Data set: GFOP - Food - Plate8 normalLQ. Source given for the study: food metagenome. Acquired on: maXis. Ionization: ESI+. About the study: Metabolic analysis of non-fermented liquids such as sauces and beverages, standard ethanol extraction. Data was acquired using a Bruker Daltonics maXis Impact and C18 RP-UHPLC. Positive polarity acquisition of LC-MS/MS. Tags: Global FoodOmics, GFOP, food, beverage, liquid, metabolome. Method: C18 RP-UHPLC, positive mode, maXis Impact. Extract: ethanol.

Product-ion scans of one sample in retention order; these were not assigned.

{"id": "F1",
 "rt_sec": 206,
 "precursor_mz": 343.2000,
 "Mz": [101.0200, 123.1185, 143.0949, 145.0485, 202.1062, 228.1172, 243.1470, 324.2282],
 "intensity": [4, 20, 23, 44, 100, 6, 11, 7]}

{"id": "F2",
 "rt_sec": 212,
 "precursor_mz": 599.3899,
 "Mz": [102.0910, 123.1144, 128.1036, 166.1635, 184.1623, 202.1080, 216.1212, 217.1269, 298.2007, 299.2096, 302.1992, 385.2720, 386.2662, 416.2280, 599.3918],
 "intensity": [27, 13, 5, 5, 9, 7, 34, 4, 23, 5, 3, 19, 4, 12, 100]}

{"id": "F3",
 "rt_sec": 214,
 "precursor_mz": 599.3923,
 "Mz": [102.0910, 123.1175, 166.1618, 184.1736, 202.1059, 216.1226, 217.1279, 284.1919, 298.2013, 299.2055, 302.1954, 324.2152, 385.2672, 386.2747, 416.2337, 467.3553, 567.3668, 599.3892],
 "intensity": [27, 7, 4, 8, 12, 31, 5, 4, 20, 4, 5, 6, 27, 8, 8, 6, 6, 100]}

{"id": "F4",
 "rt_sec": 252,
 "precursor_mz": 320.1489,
 "Mz": [91.0544, 103.0523, 119.0479, 121.0640, 122.0663, 137.0593, 138.0618],
 "intensity": [8, 5, 11, 55, 8, 100, 7]}

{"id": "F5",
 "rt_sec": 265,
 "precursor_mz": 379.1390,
 "Mz": [95.0504, 119.0474, 121.0631, 137.0584, 138.0610, 139.0386, 151.0385, 165.0524, 200.2370, 211.0593, 225.0741],
 "intensity": [5, 9, 37, 100, 9, 17, 12, 12, 10, 4, 7]}

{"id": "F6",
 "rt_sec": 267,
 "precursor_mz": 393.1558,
 "Mz": [91.0548, 119.0489, 121.0657, 137.0578, 138.0565, 149.0187, 151.0396, 151.0766, 165.0531, 167.0354, 181.0471, 202.1068, 214.2538],
 "intensity": [9, 14, 17, 100, 6, 6, 6, 6, 16, 4, 6, 6, 18]}

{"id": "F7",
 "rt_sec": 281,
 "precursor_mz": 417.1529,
 "Mz": [121.0636, 137.0587, 265.0701, 279.0855, 325.1013, 353.1005, 354.1039, 357.1316, 358.1295, 385.1277, 386.1327, 387.1318, 417.1526],
 "intensity": [21, 13, 13, 5, 5, 14, 4, 33, 7, 100, 24, 4, 82]}

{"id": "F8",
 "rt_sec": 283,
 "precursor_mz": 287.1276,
 "Mz": [95.0482, 103.0537, 121.0645, 122.0692, 123.0083, 123.0459, 141.0195, 149.0214, 151.0394, 153.0181, 155.0330, 167.0296, 169.0504, 181.0522, 199.0563, 209.0478, 213.0760],
 "intensity": [8, 5, 100, 8, 6, 5, 5, 10, 4, 7, 7, 8, 6, 5, 10, 5, 12]}

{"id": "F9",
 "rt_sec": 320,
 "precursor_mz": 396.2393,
 "Mz": [121.0646, 122.0668, 123.0413, 137.0588, 138.0597, 151.0787, 153.0548, 165.0502, 200.2378, 214.2553],
 "intensity": [100, 12, 5, 25, 6, 7, 5, 5, 28, 9]}

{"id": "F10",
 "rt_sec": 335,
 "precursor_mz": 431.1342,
 "Mz": [200.2343, 373.0910, 383.0781, 401.0870, 402.0921, 403.0942, 416.1134, 417.1136, 431.1355],
 "intensity": [4, 5, 7, 100, 22, 7, 14, 5, 33]}

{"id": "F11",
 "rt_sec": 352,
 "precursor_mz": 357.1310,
 "Mz": [121.0658, 143.0472, 191.0701, 197.0366, 237.0736, 357.1316],
 "intensity": [10, 6, 4, 7, 13, 100]}

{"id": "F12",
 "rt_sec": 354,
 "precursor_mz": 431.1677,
 "Mz": [385.0923, 401.0868, 403.1028, 404.1064, 417.1187, 418.1254],
 "intensity": [8, 5, 100, 18, 5, 16]}

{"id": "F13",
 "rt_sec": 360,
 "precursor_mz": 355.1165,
 "Mz": [162.0669, 270.0892, 298.0839, 314.0739, 315.0836, 326.0791, 329.0689, 343.0828, 344.0884],
 "intensity": [7, 9, 100, 5, 11, 80, 5, 28, 38]}

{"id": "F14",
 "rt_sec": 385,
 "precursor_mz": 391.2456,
 "Mz": [313.0674, 316.0521, 328.0941, 331.0815, 332.0803, 341.0656, 344.0508, 356.0877, 359.0754, 360.0789, 374.0966, 389.1244, 389.2317, 391.2452],
 "intensity": [14, 11, 5, 42, 8, 17, 5, 23, 100, 26, 18, 38, 7, 10]}

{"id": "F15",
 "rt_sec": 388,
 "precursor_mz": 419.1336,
 "Mz": [346.0681, 361.0918, 371.0759, 374.0651, 386.0959, 389.0871, 390.0898, 403.1021, 404.1115, 419.1342],
 "intensity": [5, 12, 21, 4, 5, 100, 21, 6, 15, 73]}

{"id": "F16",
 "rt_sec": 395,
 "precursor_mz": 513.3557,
 "Mz": [200.2368, 214.2537, 242.2822, 258.2798, 259.2847, 510.3420, 511.3416, 513.3535],
 "intensity": [56, 12, 5, 40, 8, 6, 39, 100]}

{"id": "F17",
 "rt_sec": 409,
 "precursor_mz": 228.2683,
 "Mz": [125.0597, 212.2345, 228.2690],
 "intensity": [13, 4, 100]}

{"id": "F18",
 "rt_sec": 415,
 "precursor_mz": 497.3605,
 "Mz": [137.0568, 191.1801, 200.2377, 201.2411, 214.2522, 369.1972, 397.2747, 479.3466, 495.3445, 497.3614],
 "intensity": [4, 4, 16, 5, 4, 3, 3, 7, 12, 100]}

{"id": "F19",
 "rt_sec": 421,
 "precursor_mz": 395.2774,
 "Mz": [137.0616, 149.0099, 335.1843, 395.2789],
 "intensity": [12, 5, 9, 100]}

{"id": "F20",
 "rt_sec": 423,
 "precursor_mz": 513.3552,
 "Mz": [121.0643, 138.0685, 200.2382, 214.2529, 246.9798, 258.2855, 335.1854, 353.2019, 385.1244, 397.2738, 425.1901, 443.1996, 481.3251, 511.3377, 513.3554],
 "intensity": [8, 5, 51, 24, 17, 9, 7, 8, 12, 9, 11, 8, 8, 73, 100]}

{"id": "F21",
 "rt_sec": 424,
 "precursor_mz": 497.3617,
 "Mz": [200.1892, 200.2358, 201.2419, 214.2570, 479.3539, 495.2394, 495.3463, 497.3609],
 "intensity": [3, 33, 6, 3, 3, 3, 38, 100]}

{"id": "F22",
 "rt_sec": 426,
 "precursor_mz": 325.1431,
 "Mz": [105.0334, 129.0706, 131.0091, 145.0302, 165.0714, 166.0770, 167.0849, 168.0888, 177.0705, 178.0787, 179.0852, 180.0874, 194.0694, 195.0813, 196.0837, 205.0660, 205.0968, 206.0721, 223.0743, 224.0798, 233.0327, 233.0604, 233.0963, 251.0693, 251.1034],
 "intensity": [9, 12, 7, 10, 7, 5, 100, 12, 18, 30, 49, 9, 10, 84, 13, 49, 9, 9, 59, 15, 5, 24, 5, 5, 8]}

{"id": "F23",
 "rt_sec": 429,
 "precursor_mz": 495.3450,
 "Mz": [200.2365, 201.2365, 214.2501, 242.2879, 493.3262, 495.3422],
 "intensity": [37, 5, 5, 3, 4, 100]}

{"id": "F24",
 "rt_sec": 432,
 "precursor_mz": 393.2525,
 "Mz": [119.0863, 133.1017, 145.0989, 155.0849, 157.1011, 159.0789, 171.1157, 185.1304, 197.1298, 199.1475, 239.0695, 239.1841, 267.0644, 268.0704, 291.1728, 333.2216],
 "intensity": [4, 9, 5, 4, 4, 5, 7, 8, 5, 5, 5, 6, 100, 21, 7, 10]}

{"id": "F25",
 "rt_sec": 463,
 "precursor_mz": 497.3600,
 "Mz": [167.0259, 200.2400, 214.2510, 271.1652, 494.3384, 495.2389, 495.3459, 497.3608],
 "intensity": [3, 5, 3, 3, 8, 4, 40, 100]}

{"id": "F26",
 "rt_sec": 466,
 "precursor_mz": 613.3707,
 "Mz": [200.2363, 214.2571, 247.1333, 281.1754, 303.1570, 333.2049, 334.2106, 384.4265, 389.2319, 390.2283, 501.2804, 515.3004, 516.2994, 613.3726],
 "intensity": [3, 3, 2, 2, 2, 15, 2, 2, 11, 2, 2, 2, 2, 100]}

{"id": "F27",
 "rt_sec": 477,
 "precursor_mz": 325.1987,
 "Mz": [186.2202, 187.2254, 325.1980],
 "intensity": [100, 29, 49]}

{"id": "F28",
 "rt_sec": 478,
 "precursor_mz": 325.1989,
 "Mz": [186.2224, 325.1946],
 "intensity": [100, 17]}

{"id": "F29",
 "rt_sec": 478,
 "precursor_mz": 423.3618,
 "Mz": [58.0686, 95.0860, 107.0857, 190.1601, 212.2364, 213.2359, 240.2684, 241.2754],
 "intensity": [7, 6, 5, 5, 100, 5, 89, 14]}

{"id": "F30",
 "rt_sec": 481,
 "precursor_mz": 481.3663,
 "Mz": [200.2357, 394.2943, 436.3098, 462.3150, 481.3663],
 "intensity": [6, 15, 9, 8, 100]}

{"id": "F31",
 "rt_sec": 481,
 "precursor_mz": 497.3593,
 "Mz": [121.0617, 200.2358, 214.2509, 495.3450, 497.3604],
 "intensity": [12, 16, 5, 58, 100]}

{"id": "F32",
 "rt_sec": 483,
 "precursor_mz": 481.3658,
 "Mz": [200.2372, 337.2045, 394.2956, 436.3119, 479.3455, 481.3647],
 "intensity": [4, 4, 6, 3, 4, 100]}

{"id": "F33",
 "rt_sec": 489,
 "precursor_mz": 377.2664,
 "Mz": [95.0818, 131.0011, 149.0116, 167.0237, 319.1994, 337.2046, 338.2080, 339.2176, 355.2084, 377.2672],
 "intensity": [4, 10, 15, 11, 6, 28, 13, 6, 7, 100]}

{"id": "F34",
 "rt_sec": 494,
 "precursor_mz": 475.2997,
 "Mz": [251.0462, 252.0505, 307.1093, 308.1124, 363.1725, 364.1759, 365.1750, 419.2305],
 "intensity": [78, 16, 100, 20, 100, 28, 5, 8]}

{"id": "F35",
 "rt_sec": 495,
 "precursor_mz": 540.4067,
 "Mz": [91.0540, 200.2345, 344.3250, 388.3273, 420.3470, 441.2143, 497.2812, 498.2801, 499.2797, 540.4050],
 "intensity": [5, 11, 6, 5, 21, 13, 77, 17, 5, 100]}

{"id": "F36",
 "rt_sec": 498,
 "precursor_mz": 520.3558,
 "Mz": [91.0526, 121.0654, 200.2392, 307.1104, 363.1670],
 "intensity": [51, 42, 100, 57, 82]}

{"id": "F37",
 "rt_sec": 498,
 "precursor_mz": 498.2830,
 "Mz": [200.2379, 441.2130, 495.3465, 496.3482, 498.2836],
 "intensity": [44, 87, 65, 56, 100]}

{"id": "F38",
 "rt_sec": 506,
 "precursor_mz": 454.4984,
 "Mz": [200.2376, 212.2374, 213.2445, 230.2518, 240.2691, 241.2705, 254.2809, 452.5236, 454.4949],
 "intensity": [8, 64, 14, 4, 100, 18, 6, 4, 11]}

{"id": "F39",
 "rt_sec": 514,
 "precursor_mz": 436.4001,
 "Mz": [212.2360, 214.2549, 240.2690, 241.2680, 244.2640, 422.4724],
 "intensity": [6, 7, 100, 7, 11, 7]}

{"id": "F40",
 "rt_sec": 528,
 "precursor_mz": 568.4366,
 "Mz": [121.0637, 200.2384, 282.2781, 310.3122, 316.1563, 372.3645, 373.3647, 404.3866, 405.3954, 416.3530, 417.3564, 448.3320, 448.3799, 449.3788, 450.3879, 536.4067, 568.4368],
 "intensity": [3, 1, 1, 1, 1, 2, 1, 1, 1, 4, 1, 1, 11, 3, 1, 1, 100]}

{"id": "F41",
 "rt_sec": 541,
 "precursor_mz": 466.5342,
 "Mz": [198.2230, 200.2369, 214.2507, 240.2668, 242.2865, 244.2625, 256.2685, 268.3008, 464.5138, 466.5336],
 "intensity": [5, 6, 21, 7, 12, 4, 5, 7, 8, 100]}

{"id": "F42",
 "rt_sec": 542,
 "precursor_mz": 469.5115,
 "Mz": [184.0745, 198.2219, 214.2517, 215.2533, 228.2308, 240.2669, 242.2842, 256.2595, 268.2917, 466.5356, 467.5373, 469.5144],
 "intensity": [6, 5, 17, 6, 10, 8, 31, 7, 8, 100, 61, 8]}

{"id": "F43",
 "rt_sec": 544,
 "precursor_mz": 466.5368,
 "Mz": [214.2513, 228.2289, 240.2697, 242.2848, 256.2627, 268.3008, 463.4964, 466.5349],
 "intensity": [18, 4, 4, 16, 4, 11, 4, 100]}

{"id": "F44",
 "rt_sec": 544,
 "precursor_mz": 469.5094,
 "Mz": [200.2400, 214.2515, 226.2486, 228.2321, 240.2681, 242.2842, 244.2641, 256.2668, 268.2978, 466.5356, 467.5376, 469.5152],
 "intensity": [5, 19, 10, 9, 8, 22, 7, 7, 8, 100, 83, 13]}

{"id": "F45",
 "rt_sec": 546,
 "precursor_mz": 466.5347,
 "Mz": [203.0516, 212.2346, 214.2525, 215.2534, 240.2692, 242.2857, 256.2602, 268.2969, 464.5138, 466.5351],
 "intensity": [3, 3, 24, 4, 5, 13, 4, 6, 5, 100]}

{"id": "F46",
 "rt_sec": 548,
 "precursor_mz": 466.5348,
 "Mz": [214.2514, 215.2538, 240.2698, 242.2858, 268.3038, 463.5035, 464.5213, 466.5361],
 "intensity": [23, 3, 4, 15, 3, 3, 2, 100]}

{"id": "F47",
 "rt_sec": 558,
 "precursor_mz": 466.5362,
 "Mz": [85.0992, 200.2355, 212.2404, 214.2526, 215.2563, 228.2297, 240.2658, 242.2527, 242.2850, 244.2652, 256.2640, 268.2972, 464.5073, 466.5351],
 "intensity": [2, 2, 2, 18, 4, 3, 5, 2, 11, 1, 2, 5, 3, 100]}

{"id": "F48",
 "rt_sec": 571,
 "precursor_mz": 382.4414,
 "Mz": [184.0731, 200.2361, 212.2348, 382.4420],
 "intensity": [11, 11, 6, 100]}

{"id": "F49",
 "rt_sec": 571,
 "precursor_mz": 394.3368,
 "Mz": [86.0965, 125.0003, 184.0734, 200.2393, 236.2376, 250.2525, 264.2676, 265.2676, 340.3609],
 "intensity": [5, 14, 100, 5, 10, 8, 51, 12, 6]}

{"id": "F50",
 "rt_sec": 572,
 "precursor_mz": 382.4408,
 "Mz": [184.0746, 212.2375, 264.2692, 382.4417],
 "intensity": [16, 9, 4, 100]}

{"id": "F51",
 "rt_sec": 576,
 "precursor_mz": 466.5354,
 "Mz": [180.9908, 214.2533, 215.2556, 226.2508, 228.2345, 228.2650, 240.2700, 242.2859, 268.3027, 269.3033, 270.3165, 296.3339, 464.5121, 466.5352],
 "intensity": [1, 6, 1, 1, 1, 1, 5, 1, 3, 1, 1, 1, 2, 100]}
